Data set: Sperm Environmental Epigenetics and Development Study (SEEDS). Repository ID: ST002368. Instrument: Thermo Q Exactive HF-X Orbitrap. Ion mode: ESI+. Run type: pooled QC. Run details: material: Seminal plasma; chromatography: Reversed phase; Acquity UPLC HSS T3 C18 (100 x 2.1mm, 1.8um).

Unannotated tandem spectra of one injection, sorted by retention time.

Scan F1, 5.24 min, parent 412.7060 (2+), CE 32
70.0652 | 406; 84.0441 | 70; 84.0808 | 282; 110.0713 | 169; 120.0808 | 347; 129.1025 | 252; 130.0865 | 112; 147.1128 | 151; 166.0604 | 57; 186.0897 | 88; 195.0861 | 68; 207.1239 | 123; 231.1129 | 296; 235.1201 | 211; 240.1307 | 33; 258.1458 | 33; 266.1382 | 46; 274.6503 | 44; 283.6558 | 320; 284.1596 | 64; 292.1415 | 32; 332.1923 | 204; 404.1921 | 32; 412.7059 | 999; 465.2242 | 51; 469.2508 | 95; 493.2198 | 77; 566.3115 | 56

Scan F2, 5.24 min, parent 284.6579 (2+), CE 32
86.0965 | 999; 87.0999 | 33; 110.0714 | 471; 129.1032 | 45; 152.0319 | 74; 153.0354 | 61; 154.0844 | 47; 155.0870 | 62; 156.0768 | 774; 157.0798 | 46; 159.0773 | 43; 187.0727 | 34; 266.1626 | 47; 269.1627 | 66; 284.6578 | 30; 455.2240 | 275; 456.2228 | 37

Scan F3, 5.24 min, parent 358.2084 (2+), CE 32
70.0651 | 91; 72.0808 | 658; 87.0554 | 93; 88.0393 | 160; 110.0714 | 109; 116.0707 | 73; 127.0869 | 203; 141.1021 | 218; 142.0978 | 80; 158.0925 | 135; 169.0976 | 224; 175.1193 | 324; 183.1144 | 53; 186.1238 | 999; 187.1255 | 60; 201.1240 | 115; 214.1183 | 200; 229.1170 | 90; 251.1393 | 71; 257.1595 | 87; 274.1875 | 424; 306.1801 | 64; 341.1817 | 183; 341.6850 | 55; 385.2211 | 63; 403.2295 | 264; 502.2986 | 579; 503.3062 | 117

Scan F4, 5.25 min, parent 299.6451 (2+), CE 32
70.0651 | 57; 72.0450 | 66; 73.0462 | 105; 74.0599 | 163; 86.0960 | 106; 110.0715 | 342; 116.0700 | 154; 118.0495 | 78; 140.0013 | 255; 149.5892 | 49; 158.0105 | 62; 167.9958 | 138; 186.0067 | 165; 204.0182 | 97; 251.1488 | 101; 254.0688 | 82; 265.0200 | 122; 267.0077 | 140; 271.0963 | 118; 272.0814 | 102; 281.0508 | 999; 282.0500 | 292; 283.0365 | 584; 284.0358 | 146; 285.0272 | 252; 302.0601 | 256; 317.1015 | 396; 318.0984 | 59

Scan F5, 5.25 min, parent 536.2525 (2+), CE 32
84.0445 | 177; 84.0808 | 153; 86.0965 | 288; 101.0710 | 70; 102.0549 | 98; 110.0715 | 746; 129.1024 | 166; 130.0470 | 66; 136.0748 | 68; 147.0764 | 77; 175.1188 | 58; 185.1650 | 136; 213.1608 | 45; 225.0943 | 57; 235.0806 | 51; 253.0930 | 128; 357.6692 | 79; 421.7166 | 256; 422.2183 | 104; 462.2440 | 105; 472.2059 | 92; 527.2515 | 100; 527.7413 | 166; 528.2413 | 65; 536.2527 | 999; 577.2750 | 62; 590.3373 | 111; 705.3667 | 117

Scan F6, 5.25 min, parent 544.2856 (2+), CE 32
84.0446 | 235; 84.0810 | 359; 86.0966 | 235; 102.0553 | 73; 110.0716 | 614; 110.0968 | 170; 129.0671 | 73; 129.1025 | 732; 130.0506 | 100; 136.0764 | 142; 147.0767 | 208; 155.1185 | 531; 185.1648 | 111; 186.1232 | 197; 219.1145 | 81; 234.1087 | 110; 266.1504 | 152; 267.1365 | 169; 284.1642 | 241; 397.2448 | 176; 419.2313 | 103; 513.2841 | 209; 513.7842 | 86; 522.2924 | 999; 522.7895 | 467; 548.2665 | 92; 647.3318 | 105; 760.4167 | 106

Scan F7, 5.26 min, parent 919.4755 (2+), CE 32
129.1021 | 71; 142.1228 | 17; 157.0978 | 21; 187.1456 | 48; 197.1289 | 58; 215.1399 | 47; 216.0981 | 22; 226.1189 | 17; 258.1107 | 17; 261.1541 | 32; 295.1409 | 22; 310.2110 | 23; 332.1929 | 26; 442.1920 | 23; 675.3780 | 25; 747.3504 | 29; 747.8525 | 21; 755.8718 | 177; 756.3564 | 93; 756.8611 | 32; 812.4117 | 48; 812.8881 | 20; 910.4490 | 33; 910.9532 | 48; 911.4436 | 24; 919.4624 | 999; 1510.6902 | 55; 1511.7040 | 32

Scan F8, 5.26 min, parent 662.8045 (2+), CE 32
101.0712 | 162; 102.0553 | 92; 110.0715 | 912; 129.1024 | 999; 130.0498 | 164; 136.0757 | 101; 147.0766 | 156; 153.1033 | 65; 173.1285 | 162; 195.0840 | 234; 240.1344 | 208; 306.1182 | 97; 324.1242 | 76; 594.2726 | 66; 655.3299 | 87; 658.0576 | 68; 658.3126 | 85; 658.5381 | 71; 658.7133 | 145; 658.9637 | 207; 659.1483 | 105; 659.3465 | 116; 699.8635 | 75; 798.3776 | 91; 863.9399 | 67; 864.4474 | 68; 890.3956 | 113; 890.8814 | 119

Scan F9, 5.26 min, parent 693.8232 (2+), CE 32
110.0715 | 273; 129.1022 | 176; 201.1234 | 210; 253.0917 | 55; 319.1429 | 36; 465.2381 | 71; 581.2787 | 51; 581.6092 | 44; 636.3103 | 39; 641.3001 | 65; 641.8016 | 44; 669.3223 | 39; 669.5814 | 36; 672.3437 | 37; 677.3682 | 73; 679.8275 | 37; 680.0771 | 55; 680.3309 | 46; 684.8283 | 81; 685.3094 | 76; 688.8315 | 53; 689.0870 | 54; 689.3374 | 52; 693.8260 | 999; 792.4062 | 51; 871.4138 | 75; 871.8988 | 67; 929.4705 | 42

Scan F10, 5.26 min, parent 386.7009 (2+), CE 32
70.0653 | 70; 84.0444 | 62; 86.0966 | 71; 102.0551 | 44; 110.0595 | 63; 112.0870 | 56; 128.0709 | 79; 166.1138 | 46; 175.1198 | 42; 222.6565 | 72; 230.6355 | 81; 286.6423 | 47; 287.1786 | 118; 308.1641 | 378; 308.6647 | 88; 343.1870 | 55; 356.1920 | 44; 364.7061 | 999; 365.2071 | 286; 386.6985 | 39

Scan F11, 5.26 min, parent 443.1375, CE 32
60.0449 | 8; 70.0653 | 22; 72.0810 | 10; 84.0443 | 14; 84.0813 | 24; 86.0964 | 17; 88.0398 | 8; 101.0707 | 6; 110.0719 | 56; 120.0806 | 10; 129.1036 | 21; 136.0747 | 6; 201.1227 | 10; 231.0667 | 9; 249.0782 | 8; 360.0955 | 5; 407.1148 | 19; 425.1244 | 55; 443.1373 | 999

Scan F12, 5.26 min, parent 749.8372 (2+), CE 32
105.0661 | 67; 106.0500 | 92; 119.0492 | 85; 129.1023 | 195; 136.0759 | 999; 137.0792 | 68; 148.0759 | 85; 175.0718 | 84; 181.0612 | 67; 187.0712 | 77; 193.0829 | 175; 216.0982 | 240; 221.0923 | 299; 226.1190 | 75; 239.1498 | 69; 240.1357 | 105; 303.1288 | 126; 350.1341 | 144; 355.1622 | 135; 408.1708 | 77; 465.1576 | 75; 653.7976 | 91; 697.3186 | 98; 740.8393 | 98; 741.3278 | 124; 749.8428 | 517; 1091.4987 | 111; 1149.5397 | 66
